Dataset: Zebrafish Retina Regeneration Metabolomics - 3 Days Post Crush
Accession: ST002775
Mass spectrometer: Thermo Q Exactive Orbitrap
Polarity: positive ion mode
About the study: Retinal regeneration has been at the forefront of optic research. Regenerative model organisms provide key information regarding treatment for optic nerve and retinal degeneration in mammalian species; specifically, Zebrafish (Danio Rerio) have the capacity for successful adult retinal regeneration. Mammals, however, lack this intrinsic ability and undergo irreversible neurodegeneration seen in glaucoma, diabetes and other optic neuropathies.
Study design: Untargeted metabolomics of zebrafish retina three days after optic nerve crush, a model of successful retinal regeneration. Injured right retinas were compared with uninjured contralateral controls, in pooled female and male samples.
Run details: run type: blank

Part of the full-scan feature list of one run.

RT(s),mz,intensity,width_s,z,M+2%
76,101.108,3.0e4,22,-,-
77,140.903,3.4e4,9,-,-
77,99.044,3.1e4,10,-,-
77,75.045,3.0e4,31,-,-
78,170.154,3.1e4,24,-,-
78,137.060,2.7e4,12,-,-
79,212.100,3.5e4,46,-,-
79,115.123,2.8e4,9,-,-
80,107.049,3.2e4,26,-,-
80,206.139,3.0e4,8,-,-
82,245.138,3.6e4,14,-,-
82,211.133,3.5e4,42,-,-
83,238.228,3.9e4,81,-,-
83,126.055,3.8e4,8,-,-
84,358.201,3.2e4,8,-,-
84,385.350,3.0e4,13,-,-
85,121.089,3.0e4,13,-,-
85,199.123,2.4e4,8,-,-
86,97.040,4.1e4,23,-,-
86,251.200,3.7e4,43,-,-
86,126.111,3.5e4,53,-,-
86,152.071,3.5e4,60,-,-
88,393.291,3.7e4,22,-,-
88,289.256,3.2e4,8,-,-
89,106.065,3.9e4,8,-,-
89,213.112,3.1e4,14,-,-
90,165.925,3.6e4,7,-,-
90,140.903,2.7e4,8,-,-
91,177.127,3.1e4,15,-,-
92,174.084,5.3e4,24,-,-
92,476.306,3.7e4,5,-,-
92,173.117,3.7e4,45,-,-
92,187.133,3.6e4,22,-,-
92,216.159,2.9e4,6,-,-
93,123.044,3.4e4,9,-,-
93,143.070,2.8e4,13,-,-
93,299.161,2.8e4,9,-,-
93,285.298,2.6e4,9,-,-
94,244.227,4.5e4,32,-,-
94,75.056,3.3e4,17,-,-
94,81.018,2.7e4,17,-,-
95,217.159,3.2e4,23,-,-
95,99.044,2.8e4,15,-,-
95,164.930,2.7e4,15,-,-
96,201.112,3.9e4,36,-,-
96,108.074,3.9e4,20,-,-
96,316.248,3.9e4,69,-,-
96,283.224,3.5e4,59,-,-
96,206.139,2.9e4,6,-,-
97,213.149,3.9e4,30,-,-
97,217.112,3.7e4,30,-,-
98,199.133,3.7e4,20,-,-
98,166.144,2.7e4,8,-,-
101,162.058,5.3e4,127,-,-
101,210.133,3.0e4,6,-,-
102,316.284,3.4e4,37,-,-
102,236.172,3.2e4,50,-,-
102,190.159,2.7e4,6,-,-
103,117.139,3.1e4,37,-,-
103,115.088,3.0e4,13,-,-
103,121.089,2.6e4,7,-,-
104,174.084,4.0e4,18,-,-
104,179.162,3.0e4,7,-,-
104,330.263,2.8e4,12,-,-
104,624.236,2.5e4,12,-,-
105,108.074,3.4e4,9,-,-
105,206.121,2.8e4,12,-,-
105,274.274,2.7e4,18,-,-
106,202.144,3.3e4,41,-,-
106,90.977,2.7e4,23,-,-
107,131.082,3.7e4,16,-,-
107,117.111,3.4e4,24,-,-
107,291.253,3.3e4,16,-,-
107,115.123,3.1e4,16,-,-
107,175.096,2.8e4,10,-,-
108,179.143,3.2e4,14,-,-
110,285.298,3.2e4,13,-,-
110,357.147,3.1e4,15,-,-
110,107.049,3.0e4,13,-,-
110,200.237,2.8e4,9,-,-
110,208.169,2.7e4,9,-,-
111,122.060,3.4e4,18,-,-
111,97.040,3.2e4,9,-,-
111,332.279,2.8e4,6,-,-
111,391.244,2.8e4,13,-,-
112,316.248,3.1e4,8,-,-
112,236.998,3.1e4,30,-,-
113,125.032,3.0e4,14,-,-
113,252.188,2.8e4,7,-,-
114,254.183,3.3e4,9,-,-
114,145.170,3.3e4,18,-,-
114,137.060,3.2e4,32,-,-
114,200.201,3.1e4,20,-,-
114,210.133,3.0e4,18,-,-
115,123.044,3.4e4,17,-,-
115,190.159,3.2e4,10,-,-
116,115.088,3.1e4,9,-,-
116,206.121,2.7e4,17,-,-
118,75.045,3.0e4,7,-,-
118,299.161,3.0e4,18,-,-
118,165.925,2.9e4,10,-,-
118,257.222,2.4e4,9,-,-
119,115.088,4.3e4,9,-,-
119,174.992,3.7e4,103,-,-
119,327.078,3.7e4,128,-,-
119,201.123,2.8e4,29,-,-
119,215.127,2.7e4,14,-,-
120,123.103,3.9e4,26,-,-
120,143.959,3.8e4,12,-,-
120,117.111,3.6e4,15,-,-
120,109.065,3.2e4,20,-,-
120,430.389,3.1e4,7,-,-
121,316.284,3.9e4,57,-,-
121,371.315,2.9e4,19,-,-
121,130.050,2.7e4,19,-,-
122,385.350,3.9e4,24,-,-
122,131.082,3.4e4,24,-,-
123,258.279,4.1e4,9,-,-
123,476.306,3.0e4,6,-,-
123,198.112,2.7e4,12,-,-
125,217.103,3.9e4,8,-,-
126,251.200,3.6e4,55,-,-
126,229.143,3.0e4,14,-,-
126,70.066,3.0e4,9,-,-
126,291.253,2.7e4,20,-,-
127,332.279,3.3e4,13,-,-
128,115.088,3.9e4,18,-,-
128,316.248,3.0e4,18,-,-
128,106.065,2.6e4,9,-,-
128,167.070,2.4e4,8,-,-
129,205.159,3.7e4,81,-,-
129,213.149,3.2e4,17,-,-
129,212.100,2.9e4,19,-,-
129,293.195,2.7e4,9,-,-
130,271.226,4.5e4,127,-,-
130,174.084,4.0e4,30,-,-
130,170.154,2.9e4,6,-,-
130,537.165,2.6e4,7,-,-
132,264.253,3.6e4,58,-,-
132,358.201,3.1e4,13,-,-
133,306.272,3.3e4,13,-,-
134,155.154,4.0e4,9,-,-
135,336.326,4.3e4,120,-,-
135,122.101,2.8e4,7,-,-
136,196.154,3.3e4,21,-,-
136,179.143,3.1e4,7,-,-
136,318.264,2.8e4,12,-,-
136,184.144,2.6e4,8,-,-
138,328.011,4.2e4,38,-,-
138,175.096,2.6e4,9,-,-
139,252.188,3.7e4,26,-,-
139,97.040,2.8e4,14,-,-
140,357.147,2.6e4,18,-,-
140,257.222,2.5e4,14,-,-
141,318.938,3.4e4,12,-,-
141,126.111,3.1e4,5,-,-
141,126.091,2.8e4,18,-,-
141,391.244,2.6e4,20,-,-
143,211.133,3.5e4,22,-,-
143,283.224,3.3e4,26,-,-
143,371.162,3.2e4,12,-,-
144,269.247,2.5e4,12,-,-
145,174.112,3.8e4,106,-,-
145,167.070,2.9e4,9,-,-
146,199.133,4.1e4,46,-,-
146,108.074,3.5e4,21,-,-
146,227.164,3.3e4,17,-,-
146,200.201,2.9e4,6,-,-
146,200.237,2.6e4,13,-,-
146,210.110,2.6e4,6,-,-
146,204.138,2.5e4,15,-,-
147,174.084,3.8e4,7,-,-
147,75.056,3.6e4,24,-,-
148,202.144,4.0e4,50,-,-
148,143.070,2.9e4,35,-,-
149,220.118,3.8e4,4,-,-
149,229.143,3.7e4,29,-,-
149,159.082,3.3e4,12,-,-
149,316.248,3.1e4,19,-,-
150,152.071,3.6e4,22,-,-
150,190.107,2.3e4,6,-,-
151,215.128,3.3e4,14,-,-
151,217.112,3.3e4,21,-,-
152,217.103,3.5e4,14,-,-
152,447.346,3.3e4,16,-,-
152,179.143,3.2e4,10,-,-
155,212.149,3.5e4,4,-,-
155,238.227,3.1e4,8,-,-
156,206.914,3.5e4,22,-,-
156,213.112,3.5e4,34,-,-
156,99.044,3.4e4,26,-,-
156,137.060,3.1e4,10,-,-
157,173.117,4.0e4,49,-,-
157,184.133,3.5e4,57,-,-
157,131.082,3.1e4,15,-,-
159,299.161,5.0e4,19,-,-
159,109.065,3.8e4,8,-,-
159,212.100,3.1e4,7,-,-
159,201.123,2.9e4,9,-,-
159,177.127,2.8e4,44,-,-
160,97.040,2.8e4,7,-,-
161,90.064,3.2e4,42,-,-
161,75.056,3.2e4,14,-,-
161,113.964,2.7e4,6,-,-
162,289.256,4.2e4,67,-,-
162,201.112,3.2e4,54,-,-
162,104.071,3.1e4,9,-,-
162,101.108,2.8e4,8,-,-
162,204.138,2.6e4,9,-,-
163,361.365,4.9e4,39,-,-
163,131.082,4.1e4,9,-,-
163,98.072,3.6e4,44,-,-
163,121.089,3.4e4,5,-,-
163,318.938,3.1e4,9,-,-
163,123.941,2.9e4,12,-,-
164,174.084,4.7e4,49,-,-
164,143.959,4.2e4,94,-,-
164,174.992,3.8e4,10,-,-
164,170.154,3.6e4,25,-,-
164,211.133,3.0e4,9,-,-
166,326.378,5.2e4,60,-,-
166,152.071,3.9e4,12,-,-
166,179.143,2.9e4,8,-,-
169,225.185,4.6e4,99,-,-
169,126.128,4.5e4,9,-,-
169,254.183,3.9e4,54,-,-
169,124.076,3.9e4,25,-,-
169,179.162,3.3e4,38,-,-
170,476.306,5.4e4,36,-,-
170,447.346,3.9e4,4,-,-
170,240.092,3.5e4,5,-,-
172,186.149,3.9e4,41,-,-
172,285.298,3.2e4,22,-,-
173,131.070,4.5e4,87,-,-
174,227.164,3.1e4,24,-,-
175,129.055,4.6e4,205,-,-
175,99.044,3.9e4,19,-,-
177,190.159,3.7e4,58,-,-
177,121.089,3.4e4,9,-,-
177,108.045,2.9e4,8,-,-
178,217.103,5.1e4,21,-,-
178,316.284,4.3e4,7,-,-
179,200.201,4.3e4,27,-,-
179,200.237,3.9e4,28,-,-
179,199.133,3.7e4,42,-,-
179,328.011,3.4e4,6,-,-
179,212.100,3.1e4,8,-,-
179,299.258,3.0e4,9,-,-
180,186.222,4.9e4,24,-,-
180,206.139,3.6e4,90,-,-
181,173.117,3.4e4,20,-,-
184,290.269,4.3e4,30,-,-
184,322.285,3.9e4,23,-,-
185,123.103,4.5e4,59,-,-
185,213.148,3.4e4,27,-,-
185,229.143,3.0e4,12,-,-
186,174.185,4.8e4,24,-,-
186,204.138,4.0e4,59,-,-
186,302.269,3.4e4,54,-,-
187,177.164,5.3e4,72,-,-
187,217.159,4.6e4,88,-,-
187,205.159,4.1e4,20,-,-
187,202.216,3.7e4,7,-,-
187,149.096,3.4e4,6,-,-
187,379.248,3.1e4,10,-,-
188,222.157,4.6e4,76,-,-
188,140.961,3.8e4,47,-,-
188,158.118,3.2e4,7,-,-
188,251.200,2.7e4,8,-,-
189,126.111,5.5e4,47,-,-
189,253.216,3.9e4,163,-,-
189,227.164,3.9e4,10,-,-
189,115.089,3.7e4,60,-,-
189,183.174,3.6e4,31,-,-
189,109.065,3.5e4,36,-,-
189,219.114,3.4e4,7,-,-
190,85.065,5.2e4,95,-,-
190,97.102,4.7e4,68,-,-
190,229.216,4.0e4,46,-,-
190,269.247,2.8e4,9,-,-
191,98.919,3.8e4,4,-,-
191,75.056,3.6e4,6,-,-
192,124.076,4.0e4,46,-,-
193,196.169,4.0e4,34,-,-
193,242.222,3.9e4,14,-,-
194,240.144,3.8e4,15,-,-
194,86.097,3.5e4,9,-,-
196,183.080,4.7e4,122,-,-
196,87.081,4.1e4,52,-,-
196,223.117,4.0e4,10,-,-
196,254.183,3.4e4,12,-,-
196,336.326,3.1e4,7,-,-
197,101.108,4.1e4,66,-,-
197,271.227,3.9e4,242,-,-
197,149.132,3.6e4,10,-,-
197,167.070,3.6e4,115,-,-
199,401.262,4.9e4,7,-,-
199,137.060,4.5e4,98,-,-
199,423.275,3.8e4,8,-,-
199,236.172,3.5e4,84,-,-
199,99.056,3.5e4,46,-,-
199,202.144,2.8e4,10,-,-
200,141.127,4.6e4,144,-,-
201,117.111,4.8e4,92,-,-
201,123.044,4.7e4,136,-,-
201,226.191,4.6e4,15,-,-
201,162.112,3.7e4,8,-,-
201,173.117,3.3e4,24,-,-
202,197.128,4.3e4,52,-,-
202,227.154,2.9e4,9,-,-
203,162.058,4.7e4,137,-,-
203,268.263,3.9e4,7,-,-
203,224.063,3.8e4,50,-,-
203,116.053,3.5e4,49,-,-
203,445.288,3.1e4,12,-,-
204,200.975,4.9e4,71,-,-
204,299.079,4.3e4,52,-,-
204,393.291,3.4e4,10,-,-
204,90.064,3.2e4,28,-,-
204,254.183,3.0e4,5,-,-
205,148.060,5.2e4,126,-,-
205,212.176,4.1e4,9,-,-
205,205.159,3.3e4,13,-,-
205,227.175,3.2e4,8,-,-
206,137.096,4.8e4,213,-,-
206,242.222,4.7e4,10,-,-
206,467.301,3.2e4,5,-,-
207,302.269,3.9e4,10,-,-
207,109.065,3.4e4,58,-,-
207,425.362,2.8e4,7,-,-
208,302.175,5.2e4,19,-,-
208,158.118,3.5e4,174,-,-
208,115.112,3.5e4,35,-,-
208,149.132,2.9e4,6,-,-
209,281.051,3.4e4,19,-,-
209,85.078,3.1e4,7,-,-
210,127.087,3.0e4,9,-,-
211,365.277,5.6e4,20,-,-
211,151.075,4.0e4,196,-,-
211,143.118,3.8e4,24,-,-
211,219.114,3.7e4,14,-,-
211,178.123,3.5e4,20,-,-
211,420.319,3.4e4,21,-,-
211,75.056,3.1e4,9,-,-
211,189.139,3.0e4,8,-,-
212,162.112,4.1e4,12,-,-
212,214.253,3.2e4,7,-,-
212,193.107,3.1e4,15,-,-
213,114.094,5.2e4,5,-,-
213,98.072,4.2e4,113,-,-
213,128.070,3.8e4,13,-,-
214,251.200,3.0e4,12,-,-
214,201.123,2.8e4,10,-,-
217,293.307,3.7e4,4,-,-
217,142.086,3.3e4,15,-,-
219,185.117,5.6e4,14,-,-
219,130.123,5.0e4,147,-,-
219,253.216,3.7e4,50,-,-
219,320.207,3.2e4,19,-,-
219,302.269,2.9e4,42,-,-
219,122.060,2.8e4,49,-,-
220,152.082,3.2e4,30,-,-
220,186.149,3.0e4,18,-,-
222,240.131,2.6e4,9,-,-
223,204.113,4.3e4,29,-,-
223,240.152,3.2e4,18,-,-
223,143.070,3.1e4,22,-,-
223,212.164,2.9e4,9,-,-
224,191.128,4.1e4,24,-,-
224,306.272,2.6e4,6,-,-
225,131.962,2.7e4,6,-,-
226,185.117,5.2e4,14,-,-
226,165.127,2.8e4,27,-,-
227,140.961,3.7e4,16,-,-
227,147.984,2.8e4,13,-,-
227,663.453,2.7e4,8,-,-
228,314.779,4.3e4,36,-,-
228,229.143,3.0e4,8,-,-
228,252.189,2.7e4,23,-,-
228,178.144,2.6e4,7,-,-
229,195.115,5.4e4,8,-,-
229,164.920,3.1e4,13,-,-
230,86.097,3.7e4,31,-,-
230,205.159,3.6e4,49,-,-
230,177.127,3.5e4,22,-,-
230,142.086,3.1e4,20,-,-
230,115.112,2.9e4,15,-,-
231,350.326,4.2e4,354,-,-
231,183.174,3.3e4,24,-,-
231,240.144,3.1e4,10,-,-
231,219.114,3.1e4,45,-,-
232,128.071,4.1e4,5,-,-
232,327.078,2.8e4,8,-,-
232,167.013,2.8e4,9,-,-
234,111.056,4.6e4,215,-,-
234,449.624,3.8e4,4,-,-
234,277.910,3.0e4,12,-,-
234,312.782,3.0e4,6,-,-
234,90.064,2.5e4,23,-,-
235,112.051,3.6e4,14,-,-
